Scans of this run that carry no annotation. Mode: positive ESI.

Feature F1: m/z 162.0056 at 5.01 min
strong (>30%): 105.034 150.059
medium (5-30%): 91.051 93.070 114.027 138.045 144.987 148.054 151.047

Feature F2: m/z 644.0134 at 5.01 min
strong (>30%): 644.013
medium (5-30%): 149.056 171.081 173.093 174.995 177.115 184.086 189.001 206.049 223.111 250.972 257.068 259.022 332.951 336.989 337.049 337.112 340.228 352.145 354.007 365.092 379.991 388.055 388.974 394.920 397.022 429.081 436.090 442.901 497.477 498.003 558.840 585.451 605.760 622.050 641.019

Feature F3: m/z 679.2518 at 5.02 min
strong (>30%): 337.105 365.137
medium (5-30%): 338.104 366.142
weak (<5%): 336.118 367.145

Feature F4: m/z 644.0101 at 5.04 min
strong (>30%): 644.005
medium (5-30%): 149.058 197.002 204.938 216.921 225.019 232.990 275.020 285.069 286.884 309.052 315.116 315.191 326.094 328.003 329.192 333.154 337.103 366.148 379.662 389.177 407.068 408.062 490.015 528.243 545.901 547.864 557.152 582.030 584.923 602.001 621.023 639.034 640.972 641.012 641.359

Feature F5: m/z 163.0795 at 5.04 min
strong (>30%): 105.032
medium (5-30%): 90.944 95.052 103.046 119.058 123.074 131.976 134.002 151.056

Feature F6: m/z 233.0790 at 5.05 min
strong (>30%): 233.076
medium (5-30%): 105.036 147.048 169.034 169.987 202.066 202.142 203.112 211.931 211.957 215.020 219.102
weak (<5%): 151.116 154.965 175.052 197.959 210.931 216.153 218.073

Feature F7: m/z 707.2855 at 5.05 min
strong (>30%): 365.136
medium (5-30%): 133.967 207.025 215.023 224.953 266.915 320.067 331.169 337.100 342.084 365.085 366.137 367.163 373.021 399.189 408.062 411.113 423.968 426.086 496.832 509.165 512.559 545.199 556.187 597.505 636.428 644.020 646.054 663.559 688.995 690.319 696.271 704.107
weak (<5%): 196.856 336.971 366.038

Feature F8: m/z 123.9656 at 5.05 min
strong (>30%): 106.067 113.964 123.962
medium (5-30%): 113.946

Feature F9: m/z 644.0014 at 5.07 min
strong (>30%): 337.117 644.007
medium (5-30%): 149.025 149.060 160.993 176.976 178.999 217.129 248.914 269.038 274.913 324.879 327.006 327.187 333.187 351.251 365.139 377.079 378.916 409.059 438.405 453.106 474.282 487.867 489.869 501.948 518.903 527.991 541.002 578.500 591.207 602.023 607.839 622.019 623.020 641.261

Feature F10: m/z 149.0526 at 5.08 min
strong (>30%): 105.033
medium (5-30%): 77.040 84.962 106.023 124.960
weak (<5%): 88.978 106.052 130.087 131.045 133.054

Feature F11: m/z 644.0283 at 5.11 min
strong (>30%): 84.038 90.952 123.041 131.060 144.083 149.062 158.898 197.011 245.074 253.962 271.083 278.100 282.074 291.062 298.049 307.949 321.170 324.894 334.105 337.102 338.100 339.030 369.010 434.052 436.199 454.208 455.230 476.444 495.973 500.074 530.083 540.570 548.677 575.094 588.073 596.076

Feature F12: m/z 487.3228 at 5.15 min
strong (>30%): 487.322
medium (5-30%): 118.958 163.075 175.029 178.103 189.020 197.013 203.964 215.026 221.015 225.106 226.930 241.076 258.797 267.053 268.058 268.775 273.172 281.040 329.897 342.128 354.233 365.144 388.034 390.939 408.059 439.007 439.245 443.033 445.269 446.852 463.075 485.814
weak (<5%): 210.917 215.999 227.924

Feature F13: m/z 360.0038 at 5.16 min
strong (>30%): 163.075
medium (5-30%): 105.031 149.069 164.082 223.133 268.098
weak (<5%): 100.969 117.060 125.097 159.067 169.121 178.012 185.947 211.944 213.001 213.047 229.114 230.166 235.060 243.983 271.072 275.972 276.149 286.115 308.998 315.274 319.023 323.198 324.357 327.281 358.371

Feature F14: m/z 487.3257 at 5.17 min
strong (>30%): 487.326
medium (5-30%): 174.092 193.052 193.152 215.028 246.838 277.057 285.064 373.136 405.041
weak (<5%): 148.061 149.060 163.076 168.038 170.076 173.075 179.002 208.087 248.983 259.049 275.954 295.162 299.107 301.154 311.941 337.050 351.099 371.066 389.050 400.694 407.053 409.065 445.267 446.520 449.098 460.019

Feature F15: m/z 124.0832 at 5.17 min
strong (>30%): 124.086
weak (<5%): 90.948 102.965 115.962 119.018

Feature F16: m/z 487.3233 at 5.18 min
strong (>30%): 487.321
medium (5-30%): 97.064 105.034 137.087 149.058 151.039 163.073 170.066 173.065 182.990 185.951 197.019 209.934 216.027 221.137 253.964 288.949 337.100 365.846 369.007 371.073 372.943 373.147 381.377 389.054 407.050 418.894 422.037 434.026 436.009 442.062 444.934 448.998 453.977 456.001 462.025

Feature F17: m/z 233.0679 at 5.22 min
strong (>30%): 135.086 138.039 148.999 156.007 161.013 163.098 164.981 166.027 166.966 167.020 191.089 197.016 209.063 217.083
medium (5-30%): 105.022 151.072 160.984 183.017 215.125

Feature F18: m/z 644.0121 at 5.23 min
strong (>30%): 644.009
medium (5-30%): 105.030 149.058 163.074 177.116 184.997 215.025 219.099 225.025 245.080 263.136 268.978 273.330 275.128 302.888 337.108 338.991 353.105 373.071 375.027 394.137 421.984 423.766 470.829 476.117 485.773 487.084 488.943 493.137 523.886 557.260 592.344 598.056 601.960 610.052 641.016

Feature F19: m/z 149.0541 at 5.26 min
strong (>30%): 105.034
medium (5-30%): 134.957
weak (<5%): 77.040 90.901 95.051 97.047 106.036 130.084 131.980 144.982

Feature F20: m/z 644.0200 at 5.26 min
strong (>30%): 644.016
medium (5-30%): 91.061 120.080 125.029 141.980 149.026 149.060 159.009 209.968 244.916 282.093 295.067 315.129 335.041 337.091 342.919 365.129 368.989 374.970 436.216 475.101 477.301 481.222 487.033 542.010 557.042 589.288 600.748 602.315 622.023 623.063 625.787 640.936 641.015 641.337 642.281

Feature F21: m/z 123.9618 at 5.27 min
strong (>30%): 123.963
medium (5-30%): 90.948 95.048 107.059 117.961

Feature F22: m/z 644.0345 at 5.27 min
strong (>30%): 149.060 329.161 337.109
medium (5-30%): 127.007 150.060 168.104 179.103 191.983 212.045 217.146 220.037 247.934 258.930 267.152 289.081 291.048 332.136 333.158 334.052 365.144 401.286 458.997 497.212 504.792 521.999 532.952 553.959 568.485 587.993 594.701 597.891 598.968 600.284 602.983 603.303 606.686

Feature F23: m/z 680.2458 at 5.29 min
strong (>30%): 337.105 365.136
medium (5-30%): 338.106 366.141
weak (<5%): 337.042 339.107 677.454 678.452

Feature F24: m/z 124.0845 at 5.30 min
strong (>30%): 124.087
weak (<5%): 84.047 84.958 96.080 97.056 99.948 100.949 101.951 107.062 115.963 116.971 122.045

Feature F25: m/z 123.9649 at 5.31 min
strong (>30%): 123.964
medium (5-30%): 80.046 83.061 90.948 95.041 105.916 107.061 108.959 113.964

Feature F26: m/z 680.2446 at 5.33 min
strong (>30%): 337.104 365.135
medium (5-30%): 338.106 366.137
weak (<5%): 337.055 365.079 367.143

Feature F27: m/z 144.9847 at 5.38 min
strong (>30%): 121.965 144.981
medium (5-30%): 84.961 131.964
weak (<5%): 85.963 117.981 122.018 122.966 127.042 127.072 129.037 132.955

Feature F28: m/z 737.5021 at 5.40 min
strong (>30%): 737.505
medium (5-30%): 382.013
weak (<5%): 183.028 233.176 268.936 277.711 349.829 391.237 392.218 400.021 403.470 415.965 417.089 425.125 445.119 446.890 489.191 501.055 513.566 541.288 547.087 550.953 556.204 580.769 593.191 595.053 596.989 604.973 617.044 627.974 630.110 633.673 660.986 665.984 734.370 734.547

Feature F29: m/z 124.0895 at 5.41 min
strong (>30%): 124.086
medium (5-30%): 83.062 107.061
weak (<5%): 105.953 108.055

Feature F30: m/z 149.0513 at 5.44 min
strong (>30%): 105.033
medium (5-30%): 95.048 106.037 124.967 130.055 131.998
weak (<5%): 88.013 91.052 123.964

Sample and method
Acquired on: impact
Preparation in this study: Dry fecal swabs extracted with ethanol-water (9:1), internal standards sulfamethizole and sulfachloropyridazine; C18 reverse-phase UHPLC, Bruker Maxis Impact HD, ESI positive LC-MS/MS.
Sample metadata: run type: standard; method: C18 reverse phase, ESI positive, Maxis Impact HD
Study: Malawi Legume Study
